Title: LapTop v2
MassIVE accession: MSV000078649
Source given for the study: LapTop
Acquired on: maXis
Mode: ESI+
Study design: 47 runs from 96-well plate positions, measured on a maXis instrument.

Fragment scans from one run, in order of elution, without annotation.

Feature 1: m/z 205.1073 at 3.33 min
190.064   12, 148.078   12, 147.045   26, 129.032   17, 117.070   15, 115.054   100, 115.029   10, 111.953   10, 105.032   10, 102.046   26

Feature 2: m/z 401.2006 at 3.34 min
330.112   44, 315.083   65, 248.080   37, 220.085   33, 219.077   31, 218.071   33, 217.085   48, 202.065   31, 167.071   100, 156.056   52

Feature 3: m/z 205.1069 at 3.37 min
190.062   24, 175.040   27, 173.058   13, 148.048   14, 147.044   87, 145.063   19, 130.040   26, 115.054   100, 103.048   13, 102.045   77

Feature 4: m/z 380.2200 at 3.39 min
267.124   3, 249.142   21, 248.140   100, 220.144   3, 151.070   4, 150.066   49, 149.058   19, 128.114   4, 121.063   8, 56.040   3

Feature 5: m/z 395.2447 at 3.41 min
393.191   100, 275.114   33, 258.115   32, 235.092   48, 203.055   37, 185.122   43, 179.042   31, 167.068   35, 159.117   31, 123.910   33

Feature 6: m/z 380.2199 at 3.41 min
363.212   14, 249.138   15, 248.139   100, 165.105   14, 162.066   13, 151.061   13, 150.064   43, 149.057   41, 145.102   25, 123.080   12

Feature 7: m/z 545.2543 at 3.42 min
365.185   14, 307.151   65, 305.133   34, 283.153   30, 267.165   20, 265.139   30, 192.069   13, 184.071   31, 181.048   100, 125.058   14

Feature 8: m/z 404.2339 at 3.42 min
273.154   22, 272.149   100, 212.078   16, 189.082   21, 173.068   72, 172.067   19, 167.091   23, 167.069   36, 123.046   22, 119.085   18

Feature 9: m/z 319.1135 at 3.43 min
304.212   6, 211.850   7, 167.034   100, 165.020   46, 147.045   23, 133.077   7, 123.041   8, 119.052   20, 107.049   27, 91.052   10

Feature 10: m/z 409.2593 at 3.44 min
407.204   100, 393.185   43, 391.205   58, 249.143   46, 223.134   39, 196.088   38, 181.047   50, 161.055   36, 137.067   61, 107.051   53

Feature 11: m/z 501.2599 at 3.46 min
499.295   97, 498.294   52, 415.154   52, 317.141   63, 307.146   49, 283.151   89, 225.140   100, 220.067   60, 215.069   50, 205.083   65

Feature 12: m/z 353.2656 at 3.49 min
351.217   36, 351.180   100, 335.222   51, 333.183   20, 333.156   17, 223.131   19, 166.031   17, 164.059   18, 137.061   20, 106.065   15

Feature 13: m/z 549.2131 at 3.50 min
363.185   23, 335.183   21, 308.149   21, 307.150   100, 267.155   29, 265.146   19, 187.073   23, 181.047   20, 151.043   19, 137.060   25

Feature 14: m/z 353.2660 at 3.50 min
351.211   49, 351.176   100, 335.216   23, 333.188   18, 237.110   13, 157.100   13, 149.104   16, 145.100   19, 143.082   17, 141.071   13

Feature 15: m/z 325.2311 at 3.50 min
323.187   100, 281.164   27, 187.092   26, 181.049   85, 170.094   28, 169.056   26, 169.022   27, 165.065   28, 125.087   26, 115.061   28

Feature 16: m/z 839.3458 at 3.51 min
325.092   14, 317.098   9, 295.083   11, 283.083   9, 275.092   10, 185.076   8, 182.055   11, 181.049   100, 152.044   10, 151.039   33

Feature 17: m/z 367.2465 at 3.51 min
365.193   60, 350.200   20, 349.197   100, 321.164   13, 309.158   15, 251.122   14, 211.077   15, 165.056   13, 157.100   21, 95.087   12

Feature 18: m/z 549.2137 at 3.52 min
547.260   44, 534.146   43, 365.132   51, 349.086   48, 307.153   100, 303.130   43, 267.160   39, 192.034   47, 163.076   66, 125.059   39

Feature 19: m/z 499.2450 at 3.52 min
499.251   58, 497.286   79, 283.129   59, 281.133   57, 267.153   57, 229.043   52, 209.116   58, 181.048   58, 157.100   58, 151.038   100

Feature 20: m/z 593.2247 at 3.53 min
351.179   30, 349.160   25, 325.197   23, 303.090   28, 289.069   36, 177.054   23, 151.039   100, 145.029   25, 139.040   71, 123.045   60

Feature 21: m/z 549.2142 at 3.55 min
535.326   39, 365.189   53, 365.139   38, 339.163   29, 309.165   37, 223.146   35, 220.031   70, 181.091   32, 181.049   100, 177.055   29

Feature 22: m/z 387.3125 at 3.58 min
206.134   12, 205.131   100, 179.121   4, 178.120   26

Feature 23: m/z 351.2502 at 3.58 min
349.196   42, 349.161   55, 334.209   52, 333.204   100, 293.173   61, 251.129   41, 207.134   33, 167.068   35, 163.111   43, 131.082   31

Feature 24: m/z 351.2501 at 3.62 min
349.189   30, 349.171   27, 335.181   21, 333.204   100, 293.172   50, 251.128   51, 235.093   26, 130.063   20, 107.055   20, 105.067   21

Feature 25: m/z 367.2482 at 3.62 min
365.194   88, 349.198   34, 309.162   30, 293.141   32, 251.126   100, 233.112   31, 185.123   27, 175.116   23, 167.071   29, 131.087   23

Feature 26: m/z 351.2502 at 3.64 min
349.198   100, 349.160   44, 333.199   55, 293.146   36, 252.129   34, 251.130   53, 235.093   63, 160.083   37, 151.082   26, 147.042   25

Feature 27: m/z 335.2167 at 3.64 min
237.171   59, 219.098   56, 195.093   59, 171.113   56, 152.071   57, 129.068   56, 122.094   100, 122.041   56, 120.833   56, 118.088   58

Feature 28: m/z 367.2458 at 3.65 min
365.192   86, 349.198   38, 347.185   20, 293.140   27, 265.135   27, 252.133   30, 251.124   100, 191.084   27, 167.071   27, 129.064   25

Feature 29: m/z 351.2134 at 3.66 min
351.214   100, 349.197   7, 349.159   11, 333.169   6, 293.173   5, 277.099   6, 237.114   7, 235.096   39, 233.117   8, 153.112   5

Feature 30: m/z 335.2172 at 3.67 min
333.170   100, 316.676   69, 297.098   70, 179.138   65, 156.114   67, 153.056   77, 152.056   64, 122.039   63, 109.070   63, 109.047   60

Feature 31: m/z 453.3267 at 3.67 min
451.264   100, 435.270   17, 433.229   18, 393.226   11, 353.200   14, 249.151   13, 229.069   13, 187.108   13, 184.092   14, 107.086   18

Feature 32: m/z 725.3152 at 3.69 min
383.148   100, 367.213   29, 365.196   34, 352.220   26, 351.206   29, 245.138   39, 201.124   32, 181.102   29, 181.050   35, 151.036   34

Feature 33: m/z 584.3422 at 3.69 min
582.359   12, 581.357   20, 185.075   18, 184.073   100, 181.051   31, 153.056   10, 140.050   7, 137.061   13, 125.000   18, 95.049   7

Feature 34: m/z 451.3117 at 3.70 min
449.245   87, 449.215   85, 435.270   100, 433.263   41, 351.224   54, 335.148   47, 307.156   40, 267.151   47, 267.124   43, 207.103   43

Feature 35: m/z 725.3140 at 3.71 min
696.236   27, 383.148   100, 367.205   45, 365.194   27, 295.145   27, 257.158   49, 207.128   27, 203.095   42, 181.050   57, 177.093   36

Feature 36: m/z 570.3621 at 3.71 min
567.307   11, 534.310   5, 267.162   7, 258.112   8, 189.085   5, 185.078   8, 184.073   100, 124.999   21, 105.069   6, 104.107   6

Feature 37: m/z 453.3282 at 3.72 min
451.263   100, 450.258   20, 436.272   18, 435.268   44, 434.252   16, 251.124   18, 225.108   24, 219.064   14, 167.083   15, 145.095   16

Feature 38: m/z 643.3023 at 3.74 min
323.146   14, 235.098   10, 184.076   32, 181.052   13, 175.074   12, 169.053   10, 167.071   28, 152.045   15, 151.038   100, 123.046   13

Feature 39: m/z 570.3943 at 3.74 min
568.314   8, 567.307   8, 534.316   13, 412.214   8, 255.095   9, 184.073   100, 167.076   8, 165.087   10, 125.001   10, 105.068   7

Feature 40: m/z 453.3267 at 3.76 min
451.265   100, 450.218   11, 436.274   22, 435.269   46, 433.248   20, 335.182   12, 335.146   11, 207.102   11, 189.089   13, 156.098   13

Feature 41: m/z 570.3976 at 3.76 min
511.295   17, 327.122   14, 305.137   12, 245.112   15, 184.073   100, 183.118   13, 182.057   12, 181.048   17, 133.104   13, 125.001   24

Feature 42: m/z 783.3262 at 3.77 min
780.337   64, 779.321   59, 441.144   87, 407.203   67, 365.077   100, 203.109   61, 181.103   72, 157.100   99, 137.059   67, 123.042   74

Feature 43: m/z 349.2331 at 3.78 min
347.182   100, 252.068   67, 202.082   62, 178.121   81, 173.059   95, 157.088   63, 147.118   69, 147.047   63, 144.057   70, 130.063   92

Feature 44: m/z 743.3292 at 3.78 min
383.209   45, 313.109   22, 227.147   22, 223.098   22, 184.074   34, 181.050   100, 167.071   21, 153.054   28, 125.058   22, 119.083   21

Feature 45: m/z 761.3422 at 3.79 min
283.169   10, 245.143   8, 227.131   6, 205.085   10, 189.119   7, 181.049   100, 167.069   10, 155.073   7, 140.044   8, 107.049   12

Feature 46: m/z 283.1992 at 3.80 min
265.146   10, 225.087   9, 211.078   20, 183.082   12, 181.065   10, 165.064   10, 133.067   9, 108.049   13, 107.050   100, 105.070   13

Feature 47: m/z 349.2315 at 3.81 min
347.179   100, 319.143   97, 207.096   76, 193.087   75, 173.116   75, 167.078   65, 167.037   63, 155.038   64, 149.099   94, 119.081   92

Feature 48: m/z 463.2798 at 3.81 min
331.163   26, 283.165   27, 265.090   28, 241.069   29, 187.110   33, 185.095   30, 173.093   33, 173.061   31, 131.050   65, 107.049   100

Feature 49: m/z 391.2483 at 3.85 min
389.249   93, 375.213   81, 373.200   79, 333.204   52, 333.165   65, 258.140   53, 251.126   100, 171.098   45, 163.110   52, 151.114   46

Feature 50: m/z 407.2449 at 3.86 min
405.192   14, 392.223   11, 389.192   15, 335.177   12, 293.138   31, 252.129   16, 251.123   100, 249.113   16, 233.117   20, 163.118   13

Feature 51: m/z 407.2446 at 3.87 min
405.189   23, 389.191   12, 373.232   12, 309.172   11, 294.139   18, 293.135   15, 265.133   13, 252.131   16, 251.126   100, 123.041   18

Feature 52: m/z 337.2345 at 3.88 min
335.183   100, 305.183   35, 187.109   32, 149.055   45, 145.062   44, 137.056   32, 135.080   51, 131.045   33, 108.082   32, 98.067   32

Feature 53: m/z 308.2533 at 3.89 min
291.213   18, 290.211   100, 262.216   28, 192.137   67, 179.132   24, 137.082   26, 136.076   56, 123.067   22, 122.061   100, 94.066   26

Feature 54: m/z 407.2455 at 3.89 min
405.186   50, 389.186   59, 293.135   100, 252.136   57, 251.126   91, 233.119   90, 123.079   60, 123.046   76, 110.887   39, 107.088   55

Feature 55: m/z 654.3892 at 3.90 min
184.073   27, 182.053   14, 181.050   100, 153.056   5, 149.060   4, 140.045   9, 133.066   5, 125.002   6, 107.048   5, 105.072   5

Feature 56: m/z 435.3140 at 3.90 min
433.241   100, 419.227   79, 419.198   68, 417.237   87, 377.230   58, 319.158   86, 237.151   77, 205.126   87, 181.049   78, 122.034   63

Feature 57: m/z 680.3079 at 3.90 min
367.212   37, 352.220   43, 351.210   100, 337.197   46, 335.181   80, 291.158   36, 267.153   61, 201.125   47, 181.057   35, 131.086   67

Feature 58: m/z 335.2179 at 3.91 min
333.156   76, 250.130   100, 241.084   72, 216.153   72, 201.096   76, 153.068   72, 147.104   76, 146.060   87, 123.085   74, 109.067   80

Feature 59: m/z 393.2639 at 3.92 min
391.208   100, 375.214   41, 373.205   49, 251.126   94, 229.063   50, 185.127   48, 181.051   49, 137.089   48, 137.063   57, 107.084   52

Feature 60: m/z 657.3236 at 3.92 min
352.211   13, 351.216   24, 325.096   17, 323.184   12, 223.060   12, 191.078   12, 184.073   26, 181.050   100, 167.073   13, 133.066   17
